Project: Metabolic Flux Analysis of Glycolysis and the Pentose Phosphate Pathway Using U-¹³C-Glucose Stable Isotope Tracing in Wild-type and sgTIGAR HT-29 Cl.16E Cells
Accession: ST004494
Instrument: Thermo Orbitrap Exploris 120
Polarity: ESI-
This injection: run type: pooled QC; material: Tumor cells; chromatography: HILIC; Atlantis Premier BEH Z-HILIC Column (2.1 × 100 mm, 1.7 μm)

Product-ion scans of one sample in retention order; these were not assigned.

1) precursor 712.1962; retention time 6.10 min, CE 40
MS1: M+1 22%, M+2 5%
strong (>30%): 201.0709 202.0788 203.0871
medium (5-30%): 59.0139 78.9591 122.9856
weak (<5%): 95.1237 204.9894 299.1496 421.0658

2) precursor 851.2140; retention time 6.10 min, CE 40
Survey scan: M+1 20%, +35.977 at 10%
strong (>30%): 201.0715 202.0788 203.0871
medium (5-30%): 78.9595
weak (<5%): 76.0843 83.8657 96.9611 122.9858 202.0568 353.8151 674.4192 777.1212

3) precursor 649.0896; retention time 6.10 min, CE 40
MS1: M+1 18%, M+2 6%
strong (>30%): 201.0715 202.0788 203.0872
medium (5-30%): 122.9862
weak (<5%): 59.0141 78.9592 174.1999 618.2823

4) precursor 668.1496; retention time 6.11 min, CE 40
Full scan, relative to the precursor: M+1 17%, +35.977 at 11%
strong (>30%): 201.0711 202.0788 203.0867
medium (5-30%): 78.9591 96.9699
weak (<5%): 193.1651 198.9184 523.5792

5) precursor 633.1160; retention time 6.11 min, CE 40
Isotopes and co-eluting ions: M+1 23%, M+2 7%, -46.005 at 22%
strong (>30%): 201.0712 202.0788 203.0867
medium (5-30%): 59.0140 122.9860
weak (<5%): 141.0175 201.0256 499.7353

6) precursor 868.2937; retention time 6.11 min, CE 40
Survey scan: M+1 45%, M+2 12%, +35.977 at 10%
strong (>30%): 201.0721 202.0788 203.0873
weak (<5%): 250.8698 754.4733

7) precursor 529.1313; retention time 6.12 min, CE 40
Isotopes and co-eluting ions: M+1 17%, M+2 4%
strong (>30%): 201.0714 202.0788 203.0869
medium (5-30%): 59.0140 78.9593 122.9855
weak (<5%): 81.8795 141.0178 168.9686 204.9866 249.9592

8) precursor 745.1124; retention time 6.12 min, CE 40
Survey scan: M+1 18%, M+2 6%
strong (>30%): 201.0718 202.0788 203.0871
medium (5-30%): 78.9592 96.9696 201.0289 259.0239 378.9780
weak (<5%): 91.9376 96.9627 138.9798 573.2820

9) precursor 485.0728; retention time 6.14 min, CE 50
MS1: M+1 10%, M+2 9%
strong (>30%): 201.0715 202.0788 203.0873
medium (5-30%): 78.9591 96.9602 110.9758
weak (<5%): 59.0139 96.9675 105.9671 178.9163 203.0520 434.9221 449.4663

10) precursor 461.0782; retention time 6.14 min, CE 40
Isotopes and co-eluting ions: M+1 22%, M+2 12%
strong (>30%): 201.0713 202.0788 203.0870
medium (5-30%): 326.0438 461.0756
weak (<5%): 92.0643 167.0438 236.0664 321.3579

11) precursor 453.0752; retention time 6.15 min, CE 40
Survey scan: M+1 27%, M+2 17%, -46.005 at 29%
strong (>30%): 201.0712 202.0788 203.0868
medium (5-30%): 202.1029

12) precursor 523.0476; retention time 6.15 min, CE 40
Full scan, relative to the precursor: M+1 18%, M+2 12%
strong (>30%): 96.9603 201.0715 202.0788 203.0871
weak (<5%): 87.9863 201.0500 358.8006

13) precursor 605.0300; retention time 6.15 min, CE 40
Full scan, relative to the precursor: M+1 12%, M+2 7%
strong (>30%): 201.0715 202.0788 203.0869
medium (5-30%): 96.9604
weak (<5%): 60.8995 78.9016 85.0370 110.9757 203.0498 329.1740 466.2427

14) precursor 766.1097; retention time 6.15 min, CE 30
strong (>30%): 201.0710 202.0788 203.0870
medium (5-30%): 96.9604
weak (<5%): 216.9088 294.9500 487.7384 606.8865 610.5320

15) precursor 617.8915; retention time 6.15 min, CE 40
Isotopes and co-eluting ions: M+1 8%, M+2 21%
strong (>30%): 96.9602 201.0717 202.0788 203.0868 216.9100
medium (5-30%): 314.8650
weak (<5%): 293.3108 336.8552 401.1283 573.5282

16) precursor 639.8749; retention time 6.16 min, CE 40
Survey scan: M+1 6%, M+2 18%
strong (>30%): 96.9603 201.0712 202.0788 203.0871 216.9099
medium (5-30%): 358.8398
weak (<5%): 78.9590 148.0178 203.0564 238.8787 336.8572 347.4079 369.8339 450.6680

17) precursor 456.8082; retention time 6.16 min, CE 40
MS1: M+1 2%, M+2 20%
strong (>30%): 96.9602 201.0716 202.0788 203.0871 216.9098
medium (5-30%): 238.8810 358.8326
weak (<5%): 201.0282 202.0293 409.9733

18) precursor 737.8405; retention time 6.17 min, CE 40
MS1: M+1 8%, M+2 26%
strong (>30%): 201.0713 202.0788 203.0869
medium (5-30%): 96.9602 202.1031 216.9101
weak (<5%): 117.0119 202.9778 203.0512 371.3447 456.8062

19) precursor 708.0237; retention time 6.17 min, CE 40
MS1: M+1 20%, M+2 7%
strong (>30%): 201.0714 202.0788 203.0868
medium (5-30%): 78.9592 158.9257 442.0186 588.0738
weak (<5%): 96.9602 150.0425 158.9415 344.0390 362.0508 463.9978 476.5374 543.4978 610.0533

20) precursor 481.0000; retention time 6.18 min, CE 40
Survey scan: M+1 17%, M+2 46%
strong (>30%): 201.0716 202.0788 203.0870
medium (5-30%): 122.8885 232.9539 264.9257
weak (<5%): 72.0141 79.9713 96.9603 96.9702 110.1153 110.1497 111.9335 115.9109 125.8913 132.9142 163.9146 184.9322 216.9717 359.9812 361.9948

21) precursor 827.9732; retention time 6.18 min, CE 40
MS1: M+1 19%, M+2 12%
strong (>30%): 201.0717 202.0788 203.0871
weak (<5%): 61.8953 71.0453 96.9604 509.2016 521.4246

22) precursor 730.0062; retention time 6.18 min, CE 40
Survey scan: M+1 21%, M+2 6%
strong (>30%): 201.0719 202.0788 203.0872
medium (5-30%): 78.9592 96.9605 632.0438
weak (<5%): 149.0495 150.0424 203.0344 210.9993 312.9489 363.2114 366.0237 461.5085 463.9946 473.0115 583.9443 727.1086 730.0126

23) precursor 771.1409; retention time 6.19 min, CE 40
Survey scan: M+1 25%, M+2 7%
strong (>30%): 201.0715 202.0788 203.0868
medium (5-30%): 78.9591 588.0740
weak (<5%): 63.0810 66.0594 84.9335 93.0879 116.0481 158.9265 221.2728 234.2220 320.9694 325.3247 504.1265

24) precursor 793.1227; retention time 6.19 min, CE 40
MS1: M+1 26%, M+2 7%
strong (>30%): 201.0716 202.0788 203.0867
medium (5-30%): 78.9592 464.0003 610.0578
weak (<5%): 201.0270 201.9801 479.9329 568.2289

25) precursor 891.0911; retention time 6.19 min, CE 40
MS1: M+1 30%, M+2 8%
strong (>30%): 201.0715 202.0788 203.0872
weak (<5%): 78.9592 211.7753

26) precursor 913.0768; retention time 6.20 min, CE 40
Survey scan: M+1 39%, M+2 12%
strong (>30%): 201.0716 202.0788 203.0869
weak (<5%): 78.9588 90.9462 552.8154 631.0195

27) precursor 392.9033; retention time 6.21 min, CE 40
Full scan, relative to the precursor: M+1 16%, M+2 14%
strong (>30%): 202.0788 203.0874 278.8721
medium (5-30%): 78.9593 158.9258 198.9060 201.0718 260.8614 392.9048
weak (<5%): 96.9700 296.8828 374.8947

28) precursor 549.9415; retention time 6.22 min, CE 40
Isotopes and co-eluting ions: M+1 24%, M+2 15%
strong (>30%): 78.9592 134.0473 198.9055 201.0716 202.0788 203.0872 300.8538 549.9417
medium (5-30%): 96.9693 211.0006 240.9150 260.8617 278.8705 312.9468 315.9494 346.0558 374.8915 414.8887 429.9940 531.9359
weak (<5%): 65.0176 224.9204 294.9341 318.8627 333.9567 342.8671 417.8970 435.9091

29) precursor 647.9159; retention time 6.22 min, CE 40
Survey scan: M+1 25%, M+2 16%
strong (>30%): 201.0715 202.0788 203.0871
medium (5-30%): 78.9591 134.0474 198.9055 260.8613 278.8713 300.8544 380.8212 549.9445 587.8944 629.9033 647.9100
weak (<5%): 211.0027 374.8938 386.7600 429.9887 509.9478 611.8929

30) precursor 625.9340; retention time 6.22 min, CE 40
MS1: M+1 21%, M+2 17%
strong (>30%): 201.0713 202.0788 203.0873 278.8720 527.9604
medium (5-30%): 78.9592 158.9254 198.9059 260.8615 315.9494 316.8307 374.8925 509.9480 545.9685 565.9158 625.9356
weak (<5%): 120.8385 203.0509 278.9097 351.7472 392.9089 429.9976 491.9423

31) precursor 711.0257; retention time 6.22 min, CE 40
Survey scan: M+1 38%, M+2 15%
strong (>30%): 201.0715 202.0788 203.0869 278.8714
medium (5-30%): 78.9589 158.9253 260.8600 374.8938 426.0179 429.9937 509.9473 527.9642 541.9708 545.9714 559.9844 711.0309
weak (<5%): 134.0471 198.9064 201.0254 240.9150 278.9058 296.1228 315.9494 338.9359 523.9578 599.0330 606.9257 648.2443

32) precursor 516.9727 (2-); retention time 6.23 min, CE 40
strong (>30%): 78.9591 134.0474 158.9255 202.0788 203.0872 278.8720 426.0225
medium (5-30%): 96.9698 201.0716 260.8613 272.9571 328.0460 340.8279 346.0563 358.8380 374.8938 408.0119 472.8701 505.9882 509.9481 527.9574 589.9146 607.9241
weak (<5%): 315.9511 427.0226 510.9475 545.9757 608.9276

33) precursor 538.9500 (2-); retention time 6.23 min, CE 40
strong (>30%): 78.9591 134.0473 201.0716 202.0788 203.0870
medium (5-30%): 96.9696 211.0017 346.0573 405.3991 731.8447
weak (<5%): 201.0257 202.0276 202.9778 203.0235 380.8181 398.8191 420.7953 464.9052 471.4235 500.7585 538.9569 703.2433

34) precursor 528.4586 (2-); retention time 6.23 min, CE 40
strong (>30%): 78.9591 201.0714 202.0788 203.0870 278.8719 509.9483
medium (5-30%): 96.9697 134.0474 158.9254 201.0258 211.0020 260.8627 279.8722 315.9501 346.0562 374.8937 392.9058 429.9938 510.9492 545.9708
weak (<5%): 198.9057 202.1031 244.8661 296.8823 394.4094 398.8189 426.0213 709.8584

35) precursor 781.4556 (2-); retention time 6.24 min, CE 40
strong (>30%): 78.9592 158.9256 201.0717 202.0788 203.0873
medium (5-30%): 134.0473 201.0264 398.8200 408.0130 426.0235 505.9886
weak (<5%): 176.9361 203.0303 238.8915 272.9575 328.0469 416.8264 478.7835 496.7959 574.8098 629.8984 643.5256 709.8577

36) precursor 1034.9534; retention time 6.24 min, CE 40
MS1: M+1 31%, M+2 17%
strong (>30%): 201.0713 202.0788 203.0870 278.8717 340.8275 687.8895
medium (5-30%): 78.9592 158.9255 201.0258 260.8607 358.8389 374.8956 454.8597 505.9885 509.9505 571.9038 589.9147
weak (<5%): 176.9367 202.9776 239.7318 408.0075 436.2082 491.9342 527.9597 552.8397 607.9247 1026.6766

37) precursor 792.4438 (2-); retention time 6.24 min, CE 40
strong (>30%): 78.9591 158.9253 201.0710 202.0788 203.0871 426.0216
medium (5-30%): 134.0473 201.0259 328.0460 346.0550 408.0115 505.9872 618.9077
weak (<5%): 96.9697 176.9359 201.0926 203.0253 260.8603 272.9568 473.2530 500.7620 569.9231 580.7161 619.4130 1407.2499

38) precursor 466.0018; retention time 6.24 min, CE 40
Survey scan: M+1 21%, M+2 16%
strong (>30%): 201.0716 202.0788 203.0871
medium (5-30%): 201.0251
weak (<5%): 144.8779 198.9075 202.0277 202.1032 202.9788 315.9511 466.0015

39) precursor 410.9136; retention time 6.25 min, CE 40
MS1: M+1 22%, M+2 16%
strong (>30%): 201.0715 202.0788 203.0871
medium (5-30%): 201.0268
weak (<5%): 59.0142 160.0391 202.9782 278.8720

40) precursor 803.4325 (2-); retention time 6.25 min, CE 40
strong (>30%): 78.9591 201.0716 202.0788 203.0872
medium (5-30%): 134.0474 158.9256 201.0260 346.0566 426.0216
weak (<5%): 89.2685 96.9697 202.0288 203.0257 318.4056 544.5041 620.8961

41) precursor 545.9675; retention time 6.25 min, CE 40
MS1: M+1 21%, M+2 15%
strong (>30%): 201.0714 202.0788 203.0869
medium (5-30%): 78.9589 201.0258 278.8733 527.9578
weak (<5%): 84.0216 96.9696 134.0476 203.0238 346.0574 545.9662

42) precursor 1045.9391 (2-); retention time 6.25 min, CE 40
strong (>30%): 158.9257 201.0718 202.0788 203.0869
medium (5-30%): 78.9592 201.0256 408.0129 426.0239 505.9881
weak (<5%): 71.2063 90.9800 134.0472 176.9362 202.0293 202.1031 202.9794 272.9562 281.7579 388.6622 1298.3552 1733.0294

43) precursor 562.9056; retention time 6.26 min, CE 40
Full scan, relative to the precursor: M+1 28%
strong (>30%): 201.0717 202.0788 203.0867
medium (5-30%): 78.9589 201.0258 233.8536 295.8100 313.8203 409.8427 544.8975 562.9069
weak (<5%): 136.9381 276.2921 332.8845 350.8967 427.8512

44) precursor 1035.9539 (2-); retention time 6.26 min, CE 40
strong (>30%): 201.0715 202.0788 203.0870
medium (5-30%): 158.9254 201.0259 278.8727 340.8281 590.9153 688.8903
weak (<5%): 78.9594 203.0266 219.0855 260.8624 261.8624 279.8743 341.8284 505.9865 572.8959 687.8875 824.2303 980.8393

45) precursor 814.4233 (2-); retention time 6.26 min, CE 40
strong (>30%): 201.0714 202.0788 203.0871
medium (5-30%): 78.9590 134.0473 346.0572
weak (<5%): 80.9562 83.6722 96.9702 123.5231 201.0262 202.0294 202.9776 237.2514 454.1270 565.2107

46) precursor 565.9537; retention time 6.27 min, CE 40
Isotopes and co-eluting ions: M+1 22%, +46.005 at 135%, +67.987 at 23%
strong (>30%): 201.0714 202.0788 203.0871
medium (5-30%): 78.9593 198.9049 201.0267 316.8271
weak (<5%): 78.0664 195.8239 202.0284 202.9768 203.0522 278.8731 315.9492 529.9406 547.9489

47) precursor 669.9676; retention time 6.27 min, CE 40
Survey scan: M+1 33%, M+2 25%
strong (>30%): 201.0717 202.0788 203.0870
medium (5-30%): 78.9593 201.0267 336.8643 549.9294 609.9513
weak (<5%): 227.1336 277.1586 300.8528 318.8545 360.8666 374.8941 402.8729 440.2889 453.9145 479.1742 633.8815 636.5023 651.8945

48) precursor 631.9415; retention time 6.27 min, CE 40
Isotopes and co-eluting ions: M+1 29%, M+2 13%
strong (>30%): 201.0711 202.0788 203.0870 571.9233
medium (5-30%): 78.9589 134.0473 198.9052 201.0255 300.8524 340.8454 358.8564
weak (<5%): 121.0129 163.8345 202.1031 203.0312 355.9406 589.9308

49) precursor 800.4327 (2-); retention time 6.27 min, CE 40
strong (>30%): 201.0717 202.0788 203.0871
medium (5-30%): 78.9593 158.9256 201.0254
weak (<5%): 51.6174 55.9259 73.8939 290.5544 426.0200 441.7380 1480.7052

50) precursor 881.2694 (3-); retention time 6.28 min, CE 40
strong (>30%): 201.0709 202.0788 203.0875
medium (5-30%): 78.9591 158.9255
weak (<5%): 55.5623 69.2630 69.4367 130.3253 155.4683 201.0257 204.9454 220.6697 242.9871 325.1828 395.7463 426.0233 750.2698 1495.0571 1557.1531 1557.8955 2196.8313 2198.2019 2598.0215

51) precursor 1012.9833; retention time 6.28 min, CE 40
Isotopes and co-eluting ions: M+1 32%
strong (>30%): 201.0716 202.0788 203.0871
medium (5-30%): 78.9592 158.9255 505.9851
weak (<5%): 77.9011 80.1161 201.0272 255.7600 272.9582 302.9676 408.0109 594.1669 841.5525
